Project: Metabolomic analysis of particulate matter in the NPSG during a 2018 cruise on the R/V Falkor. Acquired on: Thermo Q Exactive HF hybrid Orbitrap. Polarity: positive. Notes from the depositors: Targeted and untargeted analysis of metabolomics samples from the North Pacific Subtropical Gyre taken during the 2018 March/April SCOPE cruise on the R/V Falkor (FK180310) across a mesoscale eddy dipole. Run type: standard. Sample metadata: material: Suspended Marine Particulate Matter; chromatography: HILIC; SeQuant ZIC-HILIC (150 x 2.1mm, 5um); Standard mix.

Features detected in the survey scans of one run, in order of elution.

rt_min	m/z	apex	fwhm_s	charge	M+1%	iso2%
6.45	242.150	2.6e5	21	-	-	-
6.45	123.103	1.7e5	15	-	-	-
6.45	183.076	1.7e5	24	-	-	-
6.45	222.170	7.2e4	118	-	-	-
6.45	126.104	6.7e4	17	-	-	-
6.45	142.086	6.5e4	54	-	-	-
6.45	85.077	5.2e4	13	-	-	-
6.45	404.264	5.2e4	20	-	-	-
6.47	268.104	3.2e5	22	-	-	-
6.47	434.082	8.4e4	20	-	-	-
6.47	191.107	8.0e4	22	-	-	-
6.47	117.992	7.8e4	10	-	-	-
6.47	438.270	7.0e4	46	-	-	-
6.47	284.295	6.9e4	33	-	-	-
6.47	227.285	6.2e4	7	-	-	-
6.47	164.107	5.4e4	22	-	-	-
6.48	151.123	7.3e4	63	-	-	-
6.48	256.263	6.6e4	40	-	-	-
6.48	193.142	6.4e4	5	-	-	-
6.48	313.044	6.4e4	46	-	-	-
6.48	153.127	6.1e4	33	-	-	-
6.48	199.181	5.4e4	5	-	-	-
6.48	142.123	4.7e4	16	-	-	-
6.50	315.301	6.9e4	19	-	-	-
6.50	225.123	6.7e4	8	-	-	-
6.50	279.159	6.4e4	18	-	-	-
6.50	299.186	6.1e4	6	-	-	-
6.51	277.199	6.7e4	14	-	-	-
6.51	188.092	6.2e4	24	-	-	-
6.51	207.138	5.5e4	14	-	-	-
6.53	129.066	9.5e4	87	-	-	-
6.53	241.003	7.1e4	66	-	-	-
6.53	84.056	6.3e4	30	-	-	-
6.53	244.118	6.1e4	5	-	-	-
6.53	219.174	6.0e4	13	-	-	-
6.53	216.123	5.3e4	16	-	-	-
6.53	73.065	5.1e4	11	-	-	-
6.54	123.100	2.8e5	144	-	-	-
6.54	374.217	6.7e4	25	-	-	-
6.54	136.087	4.7e4	11	-	-	-
6.56	396.223	8.6e4	44	-	-	-
6.56	106.029	7.0e4	21	-	-	-
6.56	85.065	6.6e4	80	-	-	-
6.56	394.207	5.6e4	9	-	-	-
6.56	221.154	5.6e4	7	-	-	-
6.56	422.238	5.3e4	9	-	-	-
6.57	324.165	7.2e4	12	-	-	-
6.57	167.047	5.7e4	9	-	-	-
6.57	338.181	5.2e4	11	-	-	-
6.57	127.112	5.1e4	5	-	-	-
6.59	133.099	3.2e5	17	-	-	-
6.59	330.141	2.8e5	17	-	-	-
6.59	138.043	1.7e5	10	-	-	-
6.59	228.062	1.6e5	22	-	-	-
6.59	327.180	6.0e4	11	-	-	-
6.59	139.050	5.7e4	14	-	-	-
6.60	87.094	1.4e5	14	-	-	-
6.60	149.132	5.9e4	20	-	-	-
6.62	78.034	8.5e4	23	-	-	-
6.62	424.254	4.5e4	8	-	-	-
6.63	373.110	9.3e4	18	-	-	-
6.63	122.105	5.4e4	14	-	-	-
6.65	101.108	6.2e4	58	-	-	-
6.65	193.021	5.8e4	11	-	-	-
6.65	138.066	4.9e4	10	-	-	-
6.65	311.185	4.9e4	9	-	-	-
6.65	91.042	4.7e4	5	-	-	-
6.66	314.146	1.6e5	18	-	-	-
6.66	110.035	6.6e4	14	-	-	-
6.66	226.107	5.8e4	15	-	-	-
6.66	128.082	5.3e4	40	-	-	-
6.68	193.142	5.0e4	13	-	-	-
6.68	183.113	4.4e4	10	-	-	-
6.71	164.057	2.6e5	20	-	-	-
6.71	137.027	6.9e4	16	-	-	-
6.71	245.121	6.2e4	11	-	-	-
6.71	166.071	4.6e4	7	-	-	-
6.72	222.134	4.9e4	12	-	-	-
6.74	138.136	4.7e4	12	-	-	-
6.75	378.248	6.4e4	15	-	-	-
6.75	73.065	4.4e4	5	-	-	-
6.77	126.078	5.3e4	11	-	-	-
6.77	184.097	4.7e4	10	-	-	-
6.78	138.100	5.0e4	10	-	-	-
6.78	360.201	4.9e4	11	-	-	-
6.80	275.149	5.0e4	17	-	-	-
6.81	93.138	5.6e4	14	-	-	-
6.83	139.143	1.6e5	25	-	-	-
6.83	228.131	4.0e4	5	-	-	-
6.84	163.112	8.4e4	38	-	-	-
6.84	137.071	4.7e4	6	-	-	-
6.84	199.180	4.7e4	7	-	-	-
6.84	83.086	4.5e4	5	-	-	-
6.84	244.191	4.2e4	9	-	-	-
6.84	128.954	4.2e4	15	-	-	-
6.86	175.079	9.9e4	18	-	-	-
6.86	207.138	4.9e4	14	-	-	-
6.87	161.100	5.7e4	10	-	-	-
6.89	309.041	5.2e4	22	-	-	-
6.90	87.056	6.7e4	84	-	-	-
